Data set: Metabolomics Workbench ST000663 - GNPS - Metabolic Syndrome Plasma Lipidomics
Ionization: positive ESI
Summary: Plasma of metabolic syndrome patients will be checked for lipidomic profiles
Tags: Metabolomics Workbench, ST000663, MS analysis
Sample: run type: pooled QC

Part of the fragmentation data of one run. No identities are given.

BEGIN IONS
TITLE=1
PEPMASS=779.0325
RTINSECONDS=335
357.0681 100
373.0995 88
355.0699 84
744.1928 78
356.0706 77
372.1020 76
371.1010 72
447.1184 56
431.0862 53
374.0997 45
281.0515 44
358.0671 43
446.1203 41
430.0874 40
505.1050 39
343.0158 38
448.1175 36
506.1043 34
END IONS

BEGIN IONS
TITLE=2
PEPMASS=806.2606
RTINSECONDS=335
806.2594 100
184.0727 24
781.1884 7
185.0766 4
357.0642 3
429.0848 3
125.0009 2
186.0803 1
359.0351 1
358.0667 1
711.1217 1
373.0883 1
355.0625 1
494.3388 1
474.9900 1
460.9736 1
743.2045 1
362.0351 1
END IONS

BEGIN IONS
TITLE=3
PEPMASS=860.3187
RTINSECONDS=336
860.3100 100
800.1498 85
687.0533 68
598.9890 23
102.1292 18
536.9620 17
675.0576 15
353.0390 15
798.1686 13
100.1136 11
355.0438 10
798.1479 9
857.5150 9
535.9630 8
765.0862 7
753.1273 7
686.0665 7
135.0623 6
END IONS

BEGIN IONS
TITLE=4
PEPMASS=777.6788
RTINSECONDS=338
355.0696 100
356.0707 94
371.1008 90
372.1019 90
446.1205 58
742.1939 55
430.0887 55
281.0507 45
504.1070 43
429.0878 41
445.1189 40
341.0177 38
342.0183 31
282.0514 29
503.1059 21
223.0631 21
266.9987 19
297.0818 17
END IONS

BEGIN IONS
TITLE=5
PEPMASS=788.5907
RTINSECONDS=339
730.5358 100
788.5823 43
355.0698 29
233.0986 23
184.0726 18
251.1088 10
429.0880 9
753.2095 9
371.0999 7
281.0486 7
341.0162 5
445.1256 4
503.1083 4
307.1150 3
577.1219 3
266.9984 2
END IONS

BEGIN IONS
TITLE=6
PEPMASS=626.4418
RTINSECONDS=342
626.4407 100
341.0114 52
355.0707 51
147.1194 43
163.1099 37
566.4272 30
281.0527 21
429.0856 21
369.0822 19
297.0881 17
476.0036 13
267.0020 13
163.1280 13
445.1053 13
359.0335 13
149.0899 12
145.1017 10
177.1230 8
END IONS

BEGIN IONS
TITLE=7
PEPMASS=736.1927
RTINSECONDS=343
551.0693 100
736.1907 92
563.0734 75
475.0023 52
400.9791 44
355.0639 26
629.1166 24
463.0073 13
135.0643 12
573.5226 12
184.0726 12
477.0468 10
641.1246 9
341.0110 8
625.0347 8
281.0551 8
555.4976 7
462.9884 7
END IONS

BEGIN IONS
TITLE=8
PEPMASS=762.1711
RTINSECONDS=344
762.1765 100
727.1355 34
355.0656 18
489.0490 16
703.5799 12
400.9822 10
184.0735 8
579.1009 8
415.0343 7
505.0898 6
371.1023 6
267.0043 5
475.0067 5
621.4975 4
549.0161 4
221.0815 4
745.1640 4
725.1485 4
END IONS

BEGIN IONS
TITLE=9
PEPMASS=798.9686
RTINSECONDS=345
391.2856 100
184.0736 56
763.5870 19
279.1577 18
149.0229 17
591.4794 16
780.5357 14
113.1398 9
613.0931 8
536.9706 8
781.5382 6
507.3536 6
483.3666 6
756.5659 5
626.0169 4
615.5242 4
261.1572 4
167.0366 3
END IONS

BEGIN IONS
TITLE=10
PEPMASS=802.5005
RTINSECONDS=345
219.1742 100
220.1773 44
785.5256 22
729.4617 3
203.1422 2
END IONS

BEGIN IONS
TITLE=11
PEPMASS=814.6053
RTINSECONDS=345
756.5499 100
184.0736 14
755.4650 2
END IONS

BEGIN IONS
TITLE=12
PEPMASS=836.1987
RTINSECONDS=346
836.1942 100
801.1585 72
355.0679 58
563.0733 26
371.1011 22
579.0989 19
474.9985 18
785.1086 18
429.0858 16
341.0211 15
445.1176 15
830.5669 14
281.0499 13
184.0737 12
431.0634 12
489.0428 10
653.1320 9
400.9933 9
END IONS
